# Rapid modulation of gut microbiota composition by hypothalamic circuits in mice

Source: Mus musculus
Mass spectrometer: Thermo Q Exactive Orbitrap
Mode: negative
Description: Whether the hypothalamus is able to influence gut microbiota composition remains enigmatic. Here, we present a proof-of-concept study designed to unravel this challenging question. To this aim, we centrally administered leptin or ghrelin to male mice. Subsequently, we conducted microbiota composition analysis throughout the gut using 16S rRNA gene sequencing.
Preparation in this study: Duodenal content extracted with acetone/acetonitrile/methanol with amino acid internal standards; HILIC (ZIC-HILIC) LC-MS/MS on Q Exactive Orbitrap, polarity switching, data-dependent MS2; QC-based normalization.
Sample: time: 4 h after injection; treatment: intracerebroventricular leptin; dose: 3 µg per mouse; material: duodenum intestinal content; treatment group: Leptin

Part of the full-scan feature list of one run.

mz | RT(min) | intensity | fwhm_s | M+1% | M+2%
183.0053 | 9.62 | 6.7e4 | 74 | - | -
82.9466 | 9.62 | 6.0e4 | 55 | - | -
165.0316 | 9.62 | 5.9e4 | 77 | - | -
114.0208 | 9.62 | 4.9e4 | 23 | - | -
124.0164 | 9.62 | 4.7e4 | 64 | - | -
406.1947 | 9.67 | 6.5e5 | 13 | - | -
642.3486 | 9.67 | 5.9e5 | 13 | 29 | -
248.9220 | 9.67 | 2.7e5 | 29 | - | -
472.2410 | 9.67 | 2.3e5 | 16 | - | -
701.3076 | 9.67 | 1.1e5 | 16 | - | -
144.9930 | 9.67 | 9.2e4 | 80 | - | -
229.0056 | 9.67 | 9.2e4 | 32 | - | -
63.9925 | 9.67 | 6.8e4 | 42 | - | -
90.9866 | 9.67 | 6.7e4 | 109 | - | -
90.9889 | 9.67 | 6.2e4 | 35 | - | -
149.9988 | 9.67 | 4.8e4 | 42 | - | -
138.0321 | 9.67 | 4.5e4 | 42 | - | -
150.0242 | 9.73 | 8.2e5 | 13 | - | -
219.0814 | 9.73 | 7.6e5 | 19 | - | -
594.2414 | 9.73 | 7.0e5 | 13 | 38 | -
463.1866 | 9.73 | 6.7e5 | 23 | - | -
314.1721 | 9.73 | 5.8e5 | 16 | - | -
488.2723 | 9.73 | 5.5e5 | 13 | - | -
359.1938 | 9.73 | 5.4e5 | 13 | - | -
68.9958 | 9.73 | 5.3e5 | 42 | - | -
357.2146 | 9.73 | 5.2e5 | 13 | - | -
370.1213 | 9.73 | 5.1e5 | 16 | - | -
228.0552 | 9.73 | 4.4e5 | 10 | - | -
395.1707 | 9.73 | 4.3e5 | 10 | - | -
470.2617 | 9.73 | 3.1e5 | 13 | - | -
350.1490 | 9.73 | 2.5e5 | 10 | - | -
512.2683 | 9.73 | 2.5e5 | 19 | - | -
142.9829 | 9.73 | 1.5e5 | 26 | - | -
397.1672 | 9.73 | 1.4e5 | 10 | - | -
393.1908 | 9.73 | 1.4e5 | 13 | - | -
294.1228 | 9.73 | 1.3e5 | 16 | - | -
84.9912 | 9.73 | 8.4e4 | 33 | - | -
280.1148 | 9.73 | 8.0e4 | 16 | - | -
244.9856 | 9.73 | 4.4e4 | 29 | - | -
177.0350 | 9.73 | 3.4e4 | 42 | - | -
173.0828 | 9.73 | 2.9e4 | 19 | - | -
278.1144 | 9.78 | 6.3e5 | 10 | - | -
330.1671 | 9.78 | 5.8e5 | 20 | 18 | -
253.0961 | 9.78 | 3.4e5 | 13 | - | -
313.0533 | 9.78 | 3.1e5 | 20 | - | -
159.8798 | 9.78 | 1.7e5 | 42 | - | -
456.2457 | 9.78 | 1.6e5 | 16 | - | -
185.8665 | 9.78 | 1.3e5 | 29 | - | -
435.1899 | 9.78 | 6.6e4 | 38 | - | -
100.0049 | 9.78 | 5.4e4 | 58 | - | -
237.0255 | 9.78 | 5.3e4 | 55 | - | -
585.2891 | 9.83 | 5.2e5 | 13 | 29 | -
341.1833 | 9.83 | 4.1e5 | 16 | - | -
292.1301 | 9.83 | 2.3e5 | 10 | - | -
445.2302 | 9.83 | 2.2e5 | 13 | - | -
387.1886 | 9.83 | 2.2e5 | 19 | - | -
125.0257 | 9.83 | 8.8e4 | 32 | - | -
134.0009 | 9.83 | 5.9e4 | 167 | - | -
545.2935 | 9.83 | 5.2e4 | 13 | - | -
135.0221 | 9.83 | 3.7e4 | 45 | - | -
101.0255 | 9.89 | 8.1e5 | 13 | - | -
288.1563 | 9.89 | 7.4e5 | 29 | 12 | -
131.0362 | 9.89 | 4.4e5 | 13 | - | -
87.0094 | 9.89 | 3.9e5 | 83 | - | -
149.0468 | 9.89 | 3.5e5 | 13 | - | -
428.2516 | 9.89 | 2.6e5 | 13 | - | -
377.1497 | 9.89 | 1.5e5 | 10 | - | -
90.9942 | 9.89 | 1.4e5 | 19 | - | -
342.1672 | 9.89 | 1.3e5 | 16 | - | -
85.0300 | 9.89 | 1.2e5 | 13 | - | -
279.0984 | 9.89 | 1.1e5 | 13 | - | -
490.2301 | 9.89 | 1.1e5 | 36 | - | -
269.0878 | 9.89 | 1.1e5 | 13 | - | -
163.0412 | 9.89 | 7.8e4 | 42 | - | -
126.0210 | 9.89 | 6.0e4 | 77 | - | -
152.9875 | 9.89 | 4.4e4 | 58 | - | -
276.0561 | 9.89 | 4.3e4 | 16 | - | -
394.1622 | 9.94 | 5.0e5 | 16 | - | -
332.1829 | 9.94 | 3.0e5 | 19 | - | -
412.2201 | 9.94 | 2.9e5 | 10 | - | -
401.2041 | 9.94 | 2.6e5 | 13 | - | -
248.0540 | 9.94 | 2.2e5 | 13 | - | -
358.1176 | 9.94 | 2.2e5 | 13 | - | -
474.2565 | 9.94 | 1.2e5 | 19 | - | -
472.1836 | 9.94 | 1.1e5 | 42 | - | -
553.2976 | 9.94 | 9.4e4 | 19 | - | -
122.9769 | 9.94 | 6.0e4 | 61 | - | -
125.9301 | 9.94 | 5.5e4 | 29 | - | -
444.2462 | 10.00 | 3.4e5 | 13 | - | -
480.2227 | 10.00 | 3.1e5 | 10 | - | -
329.1830 | 10.00 | 2.3e5 | 16 | - | -
93.0101 | 10.00 | 5.9e4 | 54 | - | -
137.0368 | 10.00 | 5.6e4 | 58 | - | -
255.8222 | 10.05 | 8.5e5 | 22 | - | -
257.8193 | 10.05 | 7.7e5 | 22 | - | -
199.8057 | 10.05 | 7.1e5 | 19 | - | -
154.0467 | 10.05 | 4.3e5 | 9 | - | -
133.0575 | 10.05 | 5.1e4 | 29 | - | -
132.9750 | 10.05 | 5.0e4 | 42 | - | -
453.3046 | 10.05 | 4.9e4 | 67 | - | -
289.0678 | 10.05 | 3.7e4 | 22 | - | -
302.1722 | 10.10 | 4.9e5 | 16 | - | -
389.2044 | 10.10 | 4.7e5 | 13 | - | -
409.1861 | 10.10 | 4.4e5 | 19 | - | -
249.0915 | 10.10 | 4.0e5 | 9 | - | -
338.1490 | 10.10 | 3.5e5 | 13 | - | -
190.9294 | 10.10 | 2.5e5 | 61 | - | -
133.0199 | 10.10 | 1.8e5 | 83 | - | -
300.1566 | 10.10 | 1.8e5 | 19 | - | -
346.1623 | 10.10 | 1.8e5 | 29 | - | -
425.1809 | 10.10 | 1.6e5 | 25 | - | -
188.9428 | 10.10 | 1.4e5 | 61 | - | -
133.0223 | 10.10 | 1.1e5 | 67 | - | -
146.9398 | 10.10 | 8.8e4 | 64 | - | -
500.2718 | 10.10 | 8.5e4 | 19 | - | -
408.8812 | 10.10 | 8.4e4 | 22 | - | -
365.1685 | 10.10 | 8.1e4 | 16 | - | -
155.8753 | 10.10 | 7.6e4 | 16 | - | -
310.9319 | 10.10 | 6.6e4 | 13 | - | -
156.0676 | 10.10 | 4.1e4 | 16 | - | -
114.9911 | 10.10 | 3.7e4 | 38 | - | -
229.9375 | 10.15 | 6.8e5 | 54 | 6 | 16
378.1633 | 10.15 | 6.0e5 | 13 | - | -
487.2516 | 10.15 | 3.1e5 | 13 | - | -
133.0114 | 10.15 | 2.9e5 | 19 | - | -
133.0109 | 10.15 | 2.9e5 | 45 | - | -
400.2204 | 10.15 | 2.7e5 | 13 | - | -
135.0325 | 10.15 | 2.6e5 | 39 | - | -
186.9347 | 10.15 | 2.4e5 | 54 | 17 | -
390.8704 | 10.15 | 2.2e5 | 29 | 30 | -
403.2203 | 10.15 | 1.7e5 | 16 | - | -
273.0200 | 10.15 | 1.5e5 | 38 | - | -
472.2415 | 10.15 | 1.5e5 | 19 | - | -
439.1967 | 10.15 | 1.4e5 | 16 | - | -
317.0104 | 10.15 | 1.4e5 | 16 | - | -
575.2476 | 10.15 | 1.3e5 | 13 | - | -
296.9817 | 10.15 | 1.2e5 | 25 | - | -
157.9323 | 10.15 | 1.2e5 | 77 | - | -
393.1089 | 10.15 | 1.1e5 | 16 | - | -
442.2307 | 10.15 | 1.0e5 | 19 | - | -
175.9428 | 10.15 | 8.4e4 | 74 | - | -
471.2573 | 10.15 | 7.9e4 | 13 | - | -
159.0787 | 10.15 | 7.2e4 | 13 | - | -
142.9450 | 10.15 | 7.2e4 | 48 | - | -
141.9868 | 10.15 | 6.3e4 | 74 | - | -
325.0412 | 10.15 | 6.2e4 | 48 | - | -
327.0943 | 10.15 | 6.1e4 | 19 | - | -
295.2281 | 10.15 | 5.3e4 | 32 | - | -
209.9348 | 10.15 | 4.4e4 | 29 | - | -
370.0752 | 10.15 | 4.3e4 | 16 | - | -
189.9325 | 10.15 | 3.5e4 | 16 | - | -
164.9873 | 10.21 | 4.1e5 | 13 | - | -
114.0574 | 10.21 | 3.3e5 | 10 | - | -
233.9303 | 10.21 | 3.3e5 | 51 | - | -
184.9935 | 10.21 | 2.8e5 | 16 | - | -
345.1781 | 10.21 | 2.3e5 | 16 | - | -
203.9373 | 10.21 | 2.1e5 | 83 | - | -
360.1779 | 10.21 | 1.3e5 | 22 | - | -
431.2150 | 10.21 | 7.6e4 | 25 | - | -
238.0207 | 10.21 | 7.6e4 | 70 | - | -
249.9217 | 10.21 | 5.9e4 | 25 | - | -
138.8613 | 10.21 | 5.1e4 | 107 | - | -
143.9531 | 10.21 | 4.6e4 | 35 | - | -
287.0520 | 10.26 | 7.8e5 | 13 | - | -
405.1450 | 10.26 | 6.8e5 | 13 | - | -
248.9219 | 10.26 | 4.2e5 | 35 | - | -
174.0570 | 10.26 | 3.4e5 | 13 | - | -
249.9423 | 10.26 | 2.8e5 | 67 | - | -
244.1304 | 10.26 | 2.6e5 | 16 | - | -
374.0941 | 10.26 | 1.8e5 | 13 | - | -
80.9654 | 10.26 | 7.4e4 | 19 | - | -
177.9139 | 10.26 | 4.1e4 | 29 | - | -
171.0672 | 10.26 | 3.9e4 | 22 | - | -
159.9481 | 10.26 | 3.6e4 | 19 | - | -
414.1010 | 10.31 | 5.8e5 | 13 | - | -
332.1252 | 10.31 | 4.8e5 | 13 | 18 | -
98.9499 | 10.31 | 4.6e5 | 25 | - | -
208.9351 | 10.31 | 4.2e5 | 25 | - | -
324.1333 | 10.31 | 3.0e5 | 13 | - | -
267.9526 | 10.31 | 3.0e5 | 41 | 11 | -
513.2673 | 10.31 | 2.3e5 | 32 | - | -
351.1527 | 10.31 | 2.1e5 | 10 | - | -
236.0053 | 10.31 | 2.1e5 | 22 | - | -
210.9838 | 10.31 | 1.7e5 | 132 | - | -
302.0730 | 10.31 | 1.6e5 | 41 | - | -
210.9322 | 10.31 | 1.5e5 | 32 | - | -
326.1303 | 10.31 | 9.7e4 | 25 | - | -
129.9376 | 10.31 | 7.2e4 | 44 | - | -
141.0318 | 10.31 | 3.9e4 | 35 | - | -
119.9483 | 10.31 | 3.5e4 | 13 | - | -
143.0725 | 10.31 | 3.3e4 | 29 | - | -
375.1887 | 10.37 | 8.3e5 | 13 | - | -
444.2098 | 10.37 | 6.9e5 | 19 | - | -
236.9714 | 10.37 | 5.6e5 | 19 | - | -
208.9864 | 10.37 | 4.5e5 | 16 | - | -
411.1649 | 10.37 | 2.6e5 | 13 | - | -
235.9539 | 10.37 | 2.6e5 | 29 | - | -
112.9890 | 10.37 | 2.2e5 | 25 | - | -
124.9562 | 10.37 | 1.6e5 | 29 | - | -
371.1935 | 10.37 | 1.4e5 | 19 | - | -
96.9611 | 10.37 | 1.4e5 | 29 | - | -
90.9811 | 10.42 | 3.6e5 | 58 | - | -
72.9932 | 10.42 | 9.0e4 | 83 | - | -
417.1995 | 10.42 | 6.3e4 | 29 | - | -
320.1288 | 10.42 | 5.8e4 | 19 | - | -
272.9917 | 10.42 | 5.5e4 | 29 | - | -
392.1787 | 10.42 | 5.3e4 | 16 | - | -
309.0582 | 10.47 | 7.6e5 | 13 | - | -
318.1672 | 10.47 | 3.1e5 | 22 | 23 | -
529.2617 | 10.47 | 2.9e5 | 13 | - | -
124.0207 | 10.47 | 2.2e5 | 16 | - | -
228.9991 | 10.47 | 1.9e5 | 32 | - | -
354.1437 | 10.47 | 1.6e5 | 16 | - | -
350.1373 | 10.47 | 8.6e4 | 13 | - | -
185.9482 | 10.47 | 7.8e4 | 67 | - | -
403.3060 | 10.47 | 3.3e4 | 16 | - | -
190.0189 | 10.52 | 3.8e5 | 25 | - | -
146.0834 | 10.52 | 3.7e5 | 22 | - | -
91.0272 | 10.52 | 3.6e5 | 16 | - | -
205.0659 | 10.52 | 3.4e5 | 13 | - | -
614.3171 | 10.52 | 2.6e5 | 22 | 34 | -
112.0417 | 10.52 | 1.9e5 | 25 | - | -
196.0751 | 10.52 | 1.4e5 | 19 | - | -
144.9246 | 10.52 | 1.3e5 | 25 | - | -
116.9299 | 10.52 | 1.3e5 | 22 | - | -
73.0296 | 10.52 | 1.2e5 | 25 | - | -
302.1358 | 10.52 | 1.1e5 | 13 | - | -
373.1732 | 10.52 | 9.5e4 | 19 | - | -
129.9770 | 10.52 | 8.5e4 | 22 | - | -
159.0675 | 10.52 | 7.6e4 | 90 | - | -
125.0368 | 10.52 | 7.6e4 | 47 | - | -
273.9418 | 10.52 | 7.4e4 | 19 | - | -
91.9906 | 10.52 | 5.7e4 | 19 | - | -
217.0657 | 10.52 | 5.2e4 | 22 | - | -
180.9741 | 10.52 | 4.2e4 | 22 | - | -
255.2330 | 10.52 | 4.0e4 | 44 | - | -
223.0464 | 10.52 | 3.8e4 | 32 | - | -
154.0587 | 10.58 | 6.5e5 | 13 | - | -
274.1406 | 10.58 | 6.1e5 | 13 | - | -
195.0518 | 10.58 | 6.0e5 | 16 | 6 | -
114.0573 | 10.58 | 5.0e5 | 13 | - | -
219.0151 | 10.58 | 5.0e5 | 22 | - | -
146.0470 | 10.58 | 4.0e5 | 16 | - | -
146.0293 | 10.58 | 3.6e5 | 19 | - | -
71.0139 | 10.58 | 3.5e5 | 16 | - | -
180.0675 | 10.58 | 3.4e5 | 19 | - | -
137.1057 | 10.58 | 3.1e5 | 13 | - | -
154.9998 | 10.58 | 2.7e5 | 13 | - | -
197.8088 | 10.58 | 2.7e5 | 13 | - | -
80.9656 | 10.58 | 2.6e5 | 16 | - | -
125.0005 | 10.58 | 2.4e5 | 16 | - | -
151.0623 | 10.58 | 2.2e5 | 16 | - | -
195.8115 | 10.58 | 2.2e5 | 13 | - | -
201.1253 | 10.58 | 2.2e5 | 16 | - | -
172.0989 | 10.58 | 2.2e5 | 16 | - | -
160.0627 | 10.58 | 2.1e5 | 16 | - | -
142.9997 | 10.58 | 2.0e5 | 16 | - | -
197.0674 | 10.58 | 2.0e5 | 16 | - | -
147.0310 | 10.58 | 2.0e5 | 16 | - | -
193.0361 | 10.58 | 1.9e5 | 16 | - | -
154.0157 | 10.58 | 1.7e5 | 16 | - | -
174.0999 | 10.58 | 1.6e5 | 16 | - | -
113.9903 | 10.58 | 1.5e5 | 87 | - | -
315.1678 | 10.58 | 1.5e5 | 13 | - | -
158.0833 | 10.58 | 1.5e5 | 32 | - | -
122.0869 | 10.58 | 1.5e5 | 13 | - | -
145.0518 | 10.58 | 1.5e5 | 25 | - | -
91.0161 | 10.58 | 1.4e5 | 25 | - | -
187.0985 | 10.58 | 1.3e5 | 16 | - | -
150.0406 | 10.58 | 1.2e5 | 9 | - | -
229.1560 | 10.58 | 1.2e5 | 19 | - | -
103.0048 | 10.58 | 1.1e5 | 29 | - | -
144.0678 | 10.58 | 1.1e5 | 92 | - | -
177.0415 | 10.58 | 1.1e5 | 19 | - | -
190.0554 | 10.58 | 9.8e4 | 19 | - | -
176.0938 | 10.58 | 9.5e4 | 13 | - | -
120.0711 | 10.58 | 8.8e4 | 13 | - | -
430.2309 | 10.58 | 8.7e4 | 13 | - | -
173.0576 | 10.58 | 8.6e4 | 19 | - | -
172.0262 | 10.58 | 8.6e4 | 19 | - | -
122.0260 | 10.58 | 8.5e4 | 92 | - | -
239.0777 | 10.58 | 8.1e4 | 112 | - | -
100.9345 | 10.58 | 7.8e4 | 29 | - | -
88.0046 | 10.58 | 7.8e4 | 67 | - | -
500.2357 | 10.58 | 6.6e4 | 19 | - | -
126.9064 | 10.58 | 6.5e4 | 19 | - | -
144.0313 | 10.58 | 6.5e4 | 92 | - | -
173.0829 | 10.58 | 6.4e4 | 13 | - | -
80.9172 | 10.58 | 6.4e4 | 16 | - | -
139.0049 | 10.58 | 5.9e4 | 41 | - | -
137.0256 | 10.58 | 5.7e4 | 32 | - | -
159.9730 | 10.58 | 5.4e4 | 16 | - | -
153.0316 | 10.58 | 4.4e4 | 41 | - | -
141.0207 | 10.58 | 3.9e4 | 35 | - | -
400.2787 | 10.58 | 3.6e4 | 35 | - | -
151.0272 | 10.63 | 3.7e5 | 44 | - | -
277.0862 | 10.63 | 2.5e5 | 9 | - | -
152.9874 | 10.63 | 2.3e5 | 16 | - | -
460.2412 | 10.63 | 1.5e5 | 9 | - | -
188.0572 | 10.63 | 7.2e4 | 28 | - | -
222.0270 | 10.63 | 6.6e4 | 22 | - | -
187.0731 | 10.63 | 6.5e4 | 13 | - | -
266.0896 | 10.63 | 6.0e4 | 19 | - | -
192.0675 | 10.63 | 6.0e4 | 32 | - | -
157.0377 | 10.63 | 5.7e4 | 32 | - | -
176.0395 | 10.63 | 4.4e4 | 19 | - | -
94.0121 | 10.68 | 6.2e4 | 44 | - | -
137.0368 | 10.68 | 6.0e4 | 44 | - | -
178.0519 | 10.68 | 5.3e4 | 35 | - | -
159.0310 | 10.68 | 5.3e4 | 54 | - | -
185.0939 | 10.73 | 1.3e5 | 26 | - | -
286.8536 | 10.73 | 5.7e4 | 13 | - | -
464.8047 | 10.79 | 7.8e5 | 13 | - | -
382.8414 | 10.79 | 6.4e5 | 13 | - | -
118.9320 | 10.79 | 5.5e5 | 13 | - | -
548.7651 | 10.79 | 4.7e5 | 13 | - | -
91.0275 | 10.79 | 3.9e5 | 60 | - | -
466.8025 | 10.79 | 3.5e5 | 13 | - | -
550.7630 | 10.79 | 2.3e5 | 13 | - | -
632.7289 | 10.79 | 2.2e5 | 13 | - | -
120.9290 | 10.79 | 2.0e5 | 13 | - | -
280.9081 | 10.79 | 1.2e5 | 13 | - | -
218.1038 | 10.79 | 1.0e5 | 48 | - | -
172.9866 | 10.79 | 9.8e4 | 13 | - | -
364.8699 | 10.79 | 4.9e4 | 13 | - | -
317.1257 | 10.84 | 1.2e5 | 10 | - | -
196.9475 | 10.84 | 8.9e4 | 26 | - | -
68.9957 | 10.89 | 3.0e5 | 16 | - | -
283.2643 | 10.89 | 3.0e4 | 32 | - | -
231.0990 | 10.95 | 1.1e5 | 32 | - | -
191.9957 | 11.00 | 5.8e5 | 13 | - | -
130.0521 | 11.05 | 6.3e5 | 16 | - | -
273.0200 | 11.05 | 2.1e5 | 41 | - | -
196.0736 | 11.05 | 2.0e5 | 13 | - | -
144.9247 | 11.05 | 1.0e5 | 25 | - | -
325.2386 | 11.05 | 3.8e4 | 29 | - | -
140.9873 | 11.11 | 7.6e5 | 16 | - | -
345.1782 | 11.11 | 7.3e5 | 13 | - | -
375.1885 | 11.11 | 4.9e5 | 10 | - | -
245.0336 | 11.11 | 4.8e5 | 13 | - | -
232.9314 | 11.11 | 3.5e5 | 16 | 22 | -
244.1304 | 11.11 | 3.3e5 | 13 | - | -
218.9639 | 11.11 | 3.2e5 | 13 | - | -
86.0001 | 11.11 | 3.0e5 | 41 | - | -
172.9587 | 11.11 | 2.7e5 | 19 | - | -
229.9374 | 11.11 | 2.1e5 | 13 | - | -
238.9788 | 11.11 | 1.9e5 | 10 | - | -
203.9372 | 11.11 | 1.9e5 | 10 | - | -
82.9546 | 11.11 | 1.8e5 | 19 | - | -
90.0284 | 11.11 | 1.6e5 | 35 | - | -
191.0205 | 11.11 | 1.5e5 | 16 | - | -
83.0256 | 11.11 | 1.3e5 | 19 | - | -
233.9303 | 11.11 | 1.1e5 | 10 | - | -
133.0090 | 11.11 | 1.1e5 | 32 | - | -
72.9932 | 11.11 | 9.7e4 | 13 | - | -
248.9218 | 11.11 | 8.9e4 | 10 | - | -
135.9721 | 11.11 | 7.9e4 | 29 | - | -
144.9930 | 11.11 | 7.3e4 | 32 | - | -
249.9422 | 11.11 | 7.3e4 | 29 | - | -
96.0100 | 11.11 | 7.2e4 | 35 | - | -
154.9998 | 11.11 | 6.1e4 | 32 | - | -
159.0674 | 11.11 | 5.4e4 | 32 | - | -
82.9466 | 11.11 | 4.0e4 | 29 | - | -
128.9342 | 11.16 | 7.0e5 | 16 | - | -
72.0092 | 11.16 | 6.7e5 | 9 | - | -
196.0292 | 11.16 | 4.9e5 | 9 | - | -
320.0922 | 11.16 | 4.8e5 | 13 | - | -
170.0139 | 11.16 | 4.8e5 | 10 | - | -
274.1405 | 11.16 | 4.4e5 | 13 | - | -
187.9427 | 11.16 | 4.2e5 | 16 | - | -
75.0090 | 11.16 | 3.9e5 | 157 | - | -
71.0139 | 11.16 | 3.1e5 | 38 | - | -
122.0593 | 11.16 | 3.0e5 | 9 | - | -
254.9815 | 11.16 | 1.9e5 | 13 | - | -
332.1463 | 11.16 | 1.9e5 | 16 | - | -
119.0493 | 11.16 | 1.7e5 | 9 | - | -
173.0100 | 11.16 | 1.7e5 | 29 | - | -
414.1990 | 11.16 | 1.7e5 | 13 | - | -
514.2835 | 11.16 | 1.6e5 | 19 | - | -
372.1892 | 11.16 | 1.2e5 | 16 | - | -
171.0786 | 11.16 | 1.1e5 | 16 | - | -
215.1405 | 11.16 | 1.1e5 | 19 | - | -
169.0516 | 11.16 | 1.1e5 | 32 | - | -
315.1676 | 11.16 | 8.9e4 | 19 | - | -
168.9821 | 11.16 | 6.1e4 | 19 | - | -
137.0256 | 11.16 | 6.0e4 | 29 | - | -
91.0227 | 11.16 | 6.0e4 | 35 | - | -
142.9997 | 11.16 | 6.0e4 | 22 | - | -
126.0210 | 11.16 | 5.2e4 | 19 | - | -
390.8702 | 11.16 | 4.7e4 | 29 | - | -
302.1356 | 11.21 | 6.4e5 | 13 | - | -
725.3599 | 11.21 | 3.0e5 | 13 | - | -
404.1585 | 11.21 | 5.3e4 | 19 | - | -
89.0443 | 11.27 | 6.1e5 | 13 | - | -
255.0096 | 11.27 | 4.2e4 | 25 | - | -
192.9297 | 11.27 | 3.3e4 | 22 | - | -
173.0941 | 11.32 | 3.2e5 | 13 | - | -
346.1623 | 11.32 | 2.7e5 | 13 | - | -
192.0677 | 11.32 | 5.3e4 | 32 | - | -
208.0548 | 11.32 | 4.6e4 | 25 | - | -
